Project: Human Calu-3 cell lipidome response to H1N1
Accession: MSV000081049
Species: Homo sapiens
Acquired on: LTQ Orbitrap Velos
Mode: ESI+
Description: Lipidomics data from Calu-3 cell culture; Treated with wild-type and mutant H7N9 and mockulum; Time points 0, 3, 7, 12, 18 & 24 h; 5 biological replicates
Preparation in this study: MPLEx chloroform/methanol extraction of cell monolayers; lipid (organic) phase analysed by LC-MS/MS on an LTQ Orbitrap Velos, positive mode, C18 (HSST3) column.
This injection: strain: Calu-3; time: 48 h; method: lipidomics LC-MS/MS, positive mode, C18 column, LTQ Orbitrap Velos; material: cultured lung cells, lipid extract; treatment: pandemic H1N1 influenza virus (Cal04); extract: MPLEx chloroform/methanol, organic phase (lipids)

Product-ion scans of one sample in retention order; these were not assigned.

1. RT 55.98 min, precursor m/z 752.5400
91.0530 (19), 93.0686 (18), 95.0842 (22), 96.0877 (7), 105.0683 (20), 107.0842 (15), 109.0995 (11), 119.0838 (22), 120.0870 (8), 121.0996 (17), 122.1030 (7), 129.0524 (9), 131.0838 (12), 133.0989 (11), 134.1029 (8), 135.1146 (12), 145.0990 (10), 203.1762 (12), 204.1805 (10), 266.2802 (13), 267.2817 (14), 270.2258 (8), 292.2948 (12), 293.2997 (11), 361.2687 (34), 362.2721 (60), 363.2744 (37), 364.2549 (14), 365.2583 (19), 366.2636 (8), 387.2838 (51), 388.2874 (100), 389.2899 (78), 390.2706 (13), 391.2727 (23), 392.2762 (15)

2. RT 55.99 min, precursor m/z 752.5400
346.2872 (22), 363.2797 (15), 364.1442 (21), 366.2642 (37), 390.7308 (45), 391.3574 (100), 392.3425 (17), 397.0580 (11), 590.6459 (7), 643.0013 (6), 654.9662 (32), 693.5343 (41), 734.7512 (36)

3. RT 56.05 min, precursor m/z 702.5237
122.0919 (5), 124.1320 (5), 174.0194 (5), 210.1890 (5), 239.9273 (5), 259.2910 (4), 307.3067 (6), 337.2688 (56), 338.2722 (100), 339.2746 (58), 349.3108 (6), 364.2549 (10), 365.2593 (15), 366.2635 (8), 548.6641 (5), 654.0938 (4)

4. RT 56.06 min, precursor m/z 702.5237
266.3045 (4), 286.1104 (2), 308.3438 (2), 312.2820 (1), 323.2147 (1), 337.2609 (11), 338.2964 (20), 339.3087 (8), 346.2151 (1), 363.3234 (4), 364.2870 (70), 365.1962 (100), 366.2637 (43), 367.0826 (1), 392.4394 (4), 439.3138 (1), 561.4993 (18), 571.1685 (2), 682.5205 (5), 684.0141 (3), 684.7076 (16), 692.2829 (4)

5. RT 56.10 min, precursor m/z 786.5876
184.1572 (100), 236.8528 (5), 522.5726 (9), 603.3763 (7), 727.5374 (15)

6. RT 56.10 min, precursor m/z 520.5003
95.0844 (1), 109.1000 (1), 121.0996 (1), 135.1147 (1), 252.2651 (13), 253.2685 (11), 256.2603 (3), 257.2631 (2), 264.2649 (92), 265.2683 (100), 282.2751 (19), 283.2785 (21), 503.4941 (4)

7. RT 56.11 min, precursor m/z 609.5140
149.1217 (4), 155.1082 (5), 171.1153 (5), 175.1636 (4), 183.1926 (6), 203.1877 (15), 209.0519 (7), 211.1301 (5), 213.1240 (5), 245.2576 (5), 261.2797 (5), 267.1811 (5), 269.2716 (24), 277.2764 (8), 279.2445 (100), 281.2819 (8), 283.2746 (4), 285.3030 (17), 287.3208 (8), 289.3441 (8), 301.3151 (5), 305.2970 (76), 307.2753 (8), 311.2377 (17), 313.3257 (12), 327.1680 (4), 341.3133 (4), 359.3089 (7), 371.4556 (4), 441.6639 (5), 507.5105 (5), 517.4588 (27), 521.5618 (4), 535.5867 (11), 573.5592 (4), 591.5698 (70)

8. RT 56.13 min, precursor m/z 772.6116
183.9854 (98), 185.0148 (16), 186.0574 (6), 386.2971 (5), 409.3653 (1), 412.2971 (6), 463.2908 (2), 481.3062 (3), 489.3401 (2), 504.4673 (2), 507.3542 (4), 510.4306 (1), 631.6118 (16), 649.6767 (9), 713.5215 (3), 729.5093 (100), 754.6296 (2)

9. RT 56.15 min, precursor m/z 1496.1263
707.7054 (1), 734.6578 (86), 735.6461 (88), 736.6987 (16), 748.6938 (13), 749.7479 (15), 760.5876 (85), 761.6633 (100), 762.6293 (16), 774.7298 (7), 775.6729 (12), 776.8705 (1), 845.7585 (2), 885.8346 (1), 917.5806 (4), 918.7690 (8), 919.9110 (1), 943.5219 (7), 944.7252 (4), 1436.2124 (8), 1437.3093 (2)

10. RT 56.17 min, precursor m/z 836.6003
183.9863 (100), 184.7737 (8), 307.3372 (7), 459.3659 (9), 504.2866 (18), 627.3734 (6), 651.6917 (5), 805.4717 (6), 816.7390 (4)

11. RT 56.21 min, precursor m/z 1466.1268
630.7445 (5), 706.6746 (100), 720.6030 (35), 747.0317 (17), 759.0067 (6), 760.7578 (35), 761.6663 (28), 792.4996 (8), 889.8127 (10), 925.8817 (3), 943.7533 (8), 944.6565 (5), 945.5719 (4), 954.6832 (7)

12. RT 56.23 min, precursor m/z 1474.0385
480.5668 (4), 706.4980 (24), 707.5797 (20), 714.6820 (4), 715.6889 (7), 716.6827 (77), 718.6058 (9), 720.7924 (10), 730.7775 (25), 731.6128 (21), 732.7698 (17), 734.7073 (25), 742.8133 (5), 744.7256 (40), 745.8669 (30), 746.8955 (16), 756.7200 (7), 758.6837 (14), 759.8370 (13), 760.7023 (100), 769.7296 (26), 770.7196 (29), 771.7134 (18), 774.8128 (18), 782.8405 (6), 784.4971 (5), 819.7291 (4), 902.1376 (7), 927.9149 (12), 928.7267 (5), 943.7126 (7), 953.8027 (4), 1193.7892 (7), 1416.2906 (15), 1417.1674 (16), 1457.1578 (6)

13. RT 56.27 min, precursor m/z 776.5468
91.0529 (6), 93.0686 (6), 95.0843 (7), 97.0996 (1), 105.0683 (4), 107.0841 (5), 109.0997 (4), 117.0684 (3), 119.0838 (6), 121.0994 (6), 123.1157 (1), 124.9984 (2), 129.0681 (1), 131.0840 (3), 133.0993 (4), 135.1149 (3), 145.0994 (2), 147.1146 (2), 149.1303 (2), 159.1147 (2), 171.1139 (1), 173.1293 (1), 184.0705 (57), 185.0738 (5), 186.0747 (3), 198.0857 (8), 199.0897 (2), 292.2955 (14), 310.3051 (3), 387.2841 (100), 390.2713 (21), 446.3012 (1), 464.3101 (1), 671.6746 (1)

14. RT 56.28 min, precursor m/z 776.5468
192.1153 (12), 199.0015 (20), 200.0720 (7), 281.3173 (11), 356.2464 (9), 384.1806 (10), 387.3494 (34), 390.4092 (100), 514.7695 (29), 635.6679 (40), 734.4354 (6), 758.5967 (48)

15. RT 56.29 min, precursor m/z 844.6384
184.0868 (10), 309.2695 (19), 464.3725 (16), 473.2408 (4), 502.7866 (11), 590.7072 (12), 739.3922 (15), 784.7635 (42), 785.6840 (100), 816.9103 (13), 825.7577 (22), 826.6261 (20), 830.4866 (74)

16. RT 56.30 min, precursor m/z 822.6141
166.1903 (1), 184.0754 (100), 185.0800 (28), 186.0770 (15), 353.1664 (2), 491.4683 (1), 499.1309 (1), 504.5472 (2), 507.2409 (4), 509.7104 (4), 540.3927 (2), 566.3358 (4), 637.0063 (2), 637.6467 (2), 638.6536 (2), 639.4840 (93), 640.5627 (1), 642.6639 (1), 682.3429 (1), 719.2954 (2), 763.5089 (46), 764.5668 (1), 784.0981 (1)

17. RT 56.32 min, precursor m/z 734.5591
184.0516 (100), 184.9946 (8), 266.2343 (34), 269.3101 (7), 279.1103 (17), 296.0843 (14), 373.3310 (5), 496.3584 (8), 587.5388 (7), 588.6228 (14), 690.6210 (23)

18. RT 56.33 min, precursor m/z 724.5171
93.0685 (5), 95.0842 (5), 97.0634 (2), 105.0684 (4), 107.0840 (5), 109.0996 (3), 117.0682 (4), 119.0838 (9), 121.0994 (6), 123.0785 (2), 123.1149 (2), 129.0527 (7), 131.0836 (4), 133.0991 (6), 135.1146 (3), 143.0833 (1), 145.0988 (3), 146.9794 (4), 147.1146 (3), 157.0985 (3), 159.1141 (2), 161.1299 (3), 171.1142 (4), 175.1454 (2), 185.1293 (2), 187.1450 (2), 189.1607 (2), 199.1449 (1), 201.1606 (2), 203.1760 (15), 266.2801 (10), 269.2221 (7), 287.2322 (2), 361.2683 (100), 364.2556 (33), 438.2910 (2)

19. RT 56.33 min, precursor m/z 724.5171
266.3007 (2), 361.2702 (30), 364.2303 (100), 583.5256 (1), 600.5149 (3), 706.5540 (15)

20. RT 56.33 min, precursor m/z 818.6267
184.1475 (75), 398.4425 (10), 677.7665 (4), 758.6018 (3), 759.6995 (100)

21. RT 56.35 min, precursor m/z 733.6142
184.1217 (94), 266.2750 (100), 269.2442 (15), 452.3640 (53), 465.3791 (22), 496.4743 (23), 535.6815 (21), 579.6337 (29), 609.5931 (90), 610.6364 (98), 691.5369 (38), 705.6536 (42), 715.8785 (37)

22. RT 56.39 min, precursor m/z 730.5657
184.0708 (70), 266.2322 (9), 490.5144 (17), 585.7104 (10), 606.8348 (7), 607.5231 (100), 610.6403 (11), 631.7723 (8), 632.8624 (12), 633.5930 (5)

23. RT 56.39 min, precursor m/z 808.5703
95.0843 (2), 97.0998 (1), 109.0997 (2), 121.0995 (2), 135.1148 (2), 146.9795 (100), 149.1301 (1), 184.0704 (23), 247.2383 (1), 265.2487 (5), 467.2462 (7), 504.3370 (2), 526.3185 (1), 603.5254 (43), 625.5070 (70), 749.4982 (16), 808.5703 (5)

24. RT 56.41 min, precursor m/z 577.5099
93.0686 (5), 95.0843 (48), 97.0635 (1), 97.0999 (21), 99.0788 (1), 107.0839 (6), 109.0996 (35), 111.0786 (1), 111.1152 (11), 113.0944 (1), 121.0994 (18), 123.1150 (16), 125.0946 (1), 125.1307 (4), 127.1096 (1), 135.1148 (18), 137.1304 (8), 139.1095 (1), 139.1464 (1), 149.1303 (9), 151.1458 (5), 153.1250 (3), 163.1457 (4), 165.1613 (5), 167.1399 (1), 177.1610 (1), 179.1766 (1), 181.1570 (1), 191.1759 (1), 205.1916 (1), 221.2232 (3), 239.2330 (12), 247.2383 (10), 265.2486 (20), 577.5099 (100)

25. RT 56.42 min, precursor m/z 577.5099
123.1469 (5), 125.1637 (4), 135.1392 (9), 137.1428 (8), 149.0963 (5), 151.1269 (8), 153.1761 (2), 179.1589 (2), 209.2397 (4), 239.2609 (60), 247.2537 (13), 265.2077 (100), 266.2062 (4), 303.2362 (2), 321.3253 (30)

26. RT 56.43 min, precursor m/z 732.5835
184.0037 (25), 198.1051 (1), 205.1297 (1), 266.2565 (9), 292.2643 (1), 294.2910 (2), 427.1660 (2), 586.5402 (23), 587.6428 (50), 607.6051 (12), 608.5732 (61), 609.6063 (100), 612.9982 (1), 689.7826 (6)

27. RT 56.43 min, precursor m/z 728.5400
102.9710 (3), 136.8617 (3), 146.9793 (25), 155.9457 (3), 184.0699 (20), 337.2686 (55), 338.2726 (86), 339.2750 (53), 352.9013 (3), 390.2702 (8), 391.2751 (14), 392.2799 (5), 475.9981 (3), 495.3846 (4), 523.5000 (33), 545.4836 (9), 587.5212 (17), 669.4731 (100), 728.5468 (31)

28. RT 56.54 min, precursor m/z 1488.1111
682.5038 (3), 692.7253 (4), 718.6286 (54), 719.6907 (18), 720.8121 (5), 724.5817 (2), 727.6916 (4), 732.6543 (3), 742.5247 (4), 743.7018 (3), 744.7061 (100), 745.7269 (13), 757.5027 (3), 758.7274 (16), 760.3084 (2), 768.7040 (20), 769.6157 (23), 770.7146 (51), 771.6034 (11), 772.6471 (2), 784.0386 (5), 784.8341 (3), 785.8081 (3), 792.6504 (2), 794.9048 (9), 875.5638 (2), 884.6832 (3), 911.0581 (4), 951.7318 (7), 952.3348 (3), 955.0419 (2), 1426.0031 (7), 1427.5961 (8), 1428.2814 (6), 1429.1670 (3), 1452.1057 (4)

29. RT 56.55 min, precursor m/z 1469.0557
146.0225 (5), 184.0702 (100), 185.0735 (14), 186.0744 (11), 228.2811 (5), 240.2780 (5), 280.8097 (6), 342.9572 (5), 383.3997 (5), 452.8005 (6), 777.1869 (5), 786.0563 (5), 814.1320 (6), 1104.8094 (4), 1298.4235 (16), 1298.8693 (6), 1355.8687 (8)

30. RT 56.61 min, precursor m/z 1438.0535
364.6852 (9), 578.5335 (23), 606.4260 (6), 609.3875 (6), 692.9688 (4), 706.5474 (21), 719.5261 (100), 731.5657 (8), 732.6544 (58), 745.5519 (34), 746.5859 (14), 804.8197 (12), 929.4729 (24), 1351.3387 (29)

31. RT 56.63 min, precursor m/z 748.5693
184.0680 (50), 186.2063 (3), 467.1311 (4), 483.5338 (7), 492.5660 (9), 496.8566 (2), 528.9661 (6), 539.4754 (3), 603.8167 (8), 607.7270 (9), 625.4930 (100), 650.6868 (31), 688.8137 (2), 705.5194 (10), 720.7472 (4), 732.3099 (9)

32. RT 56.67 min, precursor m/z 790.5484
183.9983 (24), 185.1229 (8), 186.0277 (7), 603.6115 (1), 605.6051 (100), 649.5845 (6), 731.6134 (33), 747.6663 (4)

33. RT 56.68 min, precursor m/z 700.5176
93.0686 (8), 95.0842 (27), 97.0634 (4), 97.0999 (9), 105.0683 (4), 107.0840 (8), 109.0997 (16), 111.0789 (2), 111.1151 (2), 119.0837 (4), 121.0994 (9), 123.1151 (10), 125.0941 (2), 129.0527 (4), 133.0992 (8), 135.1148 (7), 137.0941 (2), 137.1304 (4), 139.1095 (2), 147.1144 (5), 149.1303 (4), 151.1460 (2), 161.1300 (7), 163.1454 (4), 165.1618 (1), 175.1453 (4), 245.2227 (6), 263.2328 (6), 266.2801 (33), 284.2902 (3), 292.2960 (2), 311.2534 (7), 313.2672 (2), 337.2687 (100), 339.2843 (3), 364.2558 (19)

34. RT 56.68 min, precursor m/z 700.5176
311.2837 (1), 337.2568 (31), 362.2546 (3), 364.2371 (100), 388.2093 (2), 390.3166 (8), 682.5998 (16)

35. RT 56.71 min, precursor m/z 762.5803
183.9684 (100), 184.9981 (28), 185.9761 (13), 378.2515 (26), 385.2651 (9), 577.5727 (2), 744.6875 (4)

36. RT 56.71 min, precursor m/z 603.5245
91.0529 (1), 93.0686 (9), 95.0842 (51), 97.0635 (2), 97.0998 (27), 99.0790 (1), 107.0840 (10), 109.0997 (34), 111.0789 (3), 111.1152 (15), 113.0945 (3), 121.0994 (34), 123.1151 (14), 125.0941 (2), 125.1306 (3), 127.1101 (2), 135.1148 (34), 137.1304 (6), 139.1095 (2), 141.1251 (1), 149.1302 (17), 151.1456 (7), 153.1251 (4), 163.1456 (8), 165.1613 (6), 167.1405 (2), 177.1608 (3), 179.1760 (2), 181.1563 (1), 191.1765 (2), 195.1712 (1), 205.1916 (2), 247.2382 (17), 265.2486 (39), 321.2758 (1), 603.5251 (100)

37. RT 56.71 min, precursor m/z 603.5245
135.0916 (5), 137.1838 (2), 149.0922 (4), 151.1316 (5), 153.1492 (2), 163.1911 (5), 165.0833 (4), 177.1404 (2), 181.2304 (1), 191.1714 (1), 201.1271 (1), 205.1782 (2), 223.2007 (2), 237.2043 (1), 247.2475 (17), 249.2527 (2), 263.2124 (3), 265.2459 (100), 285.3169 (3), 293.3448 (1), 303.2489 (3), 319.2984 (2), 321.2870 (27), 322.3486 (1), 339.3901 (2), 341.3904 (1), 511.5992 (2), 529.5712 (20), 547.6481 (3), 585.6720 (1)

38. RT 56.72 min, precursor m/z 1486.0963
600.7041 (7), 601.6443 (31), 692.7015 (15), 693.8387 (17), 706.4906 (12), 716.6274 (15), 717.8301 (10), 718.5588 (56), 743.6654 (41), 744.7133 (48), 749.0892 (10), 750.8464 (15), 758.6261 (48), 766.7057 (40), 767.5327 (17), 768.8377 (100), 782.5434 (14), 783.5106 (11), 792.7866 (26), 794.8096 (16), 803.6620 (16), 899.6952 (17), 901.4413 (16), 908.7965 (5), 1428.4441 (10), 1439.2332 (9), 1464.9310 (3)

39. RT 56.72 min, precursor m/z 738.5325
91.0531 (17), 93.0687 (14), 95.0843 (17), 97.0635 (6), 105.0685 (15), 107.0840 (13), 109.0997 (8), 117.0682 (9), 119.0839 (25), 121.0995 (15), 123.0788 (4), 123.1152 (4), 129.0528 (20), 131.0836 (12), 133.0993 (17), 135.1149 (8), 145.0990 (8), 147.1146 (8), 149.1302 (4), 157.0988 (8), 159.1144 (5), 161.1302 (6), 171.1143 (8), 175.1455 (5), 184.0705 (28), 185.0741 (11), 185.1297 (5), 186.0748 (9), 189.1608 (4), 203.1763 (25), 269.2222 (11), 280.2959 (28), 349.2683 (5), 361.2687 (100), 375.2834 (6), 378.2712 (45)

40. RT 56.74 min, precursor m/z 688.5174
93.0686 (2), 95.0842 (6), 97.0634 (1), 97.0999 (4), 107.0840 (2), 109.0996 (5), 111.1153 (3), 121.0994 (6), 123.1150 (2), 135.1148 (6), 137.1304 (2), 139.1098 (2), 149.1301 (3), 151.1459 (1), 153.1249 (1), 163.1457 (2), 184.0705 (1), 233.2228 (3), 247.2376 (1), 251.2331 (4), 252.2648 (4), 265.2486 (1), 266.2800 (10), 284.2906 (1), 299.2534 (2), 311.2535 (7), 313.2689 (2), 325.2690 (100), 339.2841 (39), 350.2404 (6), 364.2558 (15)
